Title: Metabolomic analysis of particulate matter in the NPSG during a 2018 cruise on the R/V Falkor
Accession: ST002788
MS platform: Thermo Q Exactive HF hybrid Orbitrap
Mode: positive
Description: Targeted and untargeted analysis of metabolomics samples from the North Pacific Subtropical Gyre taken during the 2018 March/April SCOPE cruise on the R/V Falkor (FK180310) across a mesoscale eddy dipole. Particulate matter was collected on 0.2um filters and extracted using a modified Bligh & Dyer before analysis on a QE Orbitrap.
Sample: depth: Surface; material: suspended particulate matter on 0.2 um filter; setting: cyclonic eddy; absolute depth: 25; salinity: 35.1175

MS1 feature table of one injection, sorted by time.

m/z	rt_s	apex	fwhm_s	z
404.228	692	3.2e4	7	-
302.196	693	6.5e4	138	-
187.144	693	6.2e4	35	-
196.133	693	4.3e4	179	-
227.082	693	3.9e4	10	-
248.030	693	3.6e4	7	-
189.005	693	3.6e4	5	-
346.186	693	3.5e4	47	-
143.049	694	2.7e5	198	-
169.134	694	6.7e4	221	-
226.047	694	5.2e4	18	-
173.117	694	4.3e4	129	-
275.149	694	4.3e4	67	-
196.097	694	4.3e4	68	-
422.239	694	3.3e4	6	-
158.165	694	3.4e4	19	-
152.082	694	3.3e4	25	-
177.055	694	3.1e4	12	-
130.967	694	3.1e4	6	-
315.180	696	4.7e4	192	-
185.154	696	4.3e4	118	-
295.190	696	3.6e4	18	-
226.144	696	3.3e4	16	-
121.973	696	3.2e4	6	-
368.897	696	3.2e4	13	-
138.055	697	3.6e4	14	-
137.133	697	3.5e4	39	-
118.035	698	7.1e4	166	-
318.155	698	3.6e4	9	-
220.154	698	3.4e4	14	-
140.021	699	5.4e4	195	-
249.185	699	3.8e4	14	-
310.186	699	3.8e4	25	-
167.047	699	3.7e4	33	-
227.091	699	3.3e4	23	-
156.102	700	6.1e4	357	-
152.047	700	3.4e4	20	-
183.113	700	3.0e4	11	-
418.243	701	4.2e4	90	-
348.238	701	4.0e4	63	-
357.191	701	3.6e4	19	-
199.181	701	3.6e4	53	-
88.051	701	3.5e4	10	-
173.031	702	5.3e4	19	-
143.107	702	4.2e4	168	-
376.197	702	3.9e4	26	-
257.102	702	3.7e4	6	-
221.117	702	3.7e4	48	-
157.122	702	3.6e4	13	-
378.249	702	3.4e4	66	-
238.988	703	3.8e4	14	-
330.191	703	3.4e4	12	-
336.326	705	3.5e4	20	-
404.264	705	3.1e4	13	-
110.069	706	3.1e4	9	-
337.205	707	3.8e4	50	-
278.212	707	3.6e4	9	-
142.123	707	3.6e4	16	-
203.053	708	4.0e4	9	-
343.174	709	3.1e4	18	-
136.076	710	3.5e4	21	-
277.199	711	3.4e4	20	-
279.159	711	3.2e4	13	-
182.165	711	3.1e4	7	-
522.203	712	5.5e4	24	-
272.970	713	2.8e5	194	-
138.055	713	6.5e4	24	-
294.952	713	4.9e4	46	-
139.086	713	4.2e4	8	-
227.091	713	3.9e4	15	-
341.158	713	3.4e4	12	-
130.134	713	3.4e4	7	-
106.066	713	3.1e4	12	-
303.959	714	4.5e4	108	-
310.310	715	3.8e4	54	-
318.155	716	3.6e4	15	-
153.102	716	3.5e4	19	-
222.149	716	3.5e4	12	-
422.239	716	3.4e4	17	-
450.270	717	3.2e4	12	-
222.953	718	5.4e4	148	-
73.532	718	3.9e4	9	-
404.264	718	3.4e4	8	-
101.071	719	2.5e5	4	-
85.077	719	2.1e5	4	-
115.123	719	1.2e5	207	-
140.082	719	1.0e5	5	-
127.087	719	1.0e5	4	-
117.103	719	8.7e4	4	-
89.108	719	7.9e4	146	-
116.118	719	5.0e4	45	-
158.165	719	3.8e4	20	-
274.201	720	3.7e4	30	-
159.117	720	3.4e4	13	-
147.080	720	3.0e4	23	-
71.050	721	3.2e4	50	-
75.100	722	4.4e4	159	-
253.965	722	3.2e4	23	-
373.093	724	7.4e4	78	-
236.953	724	6.6e4	115	-
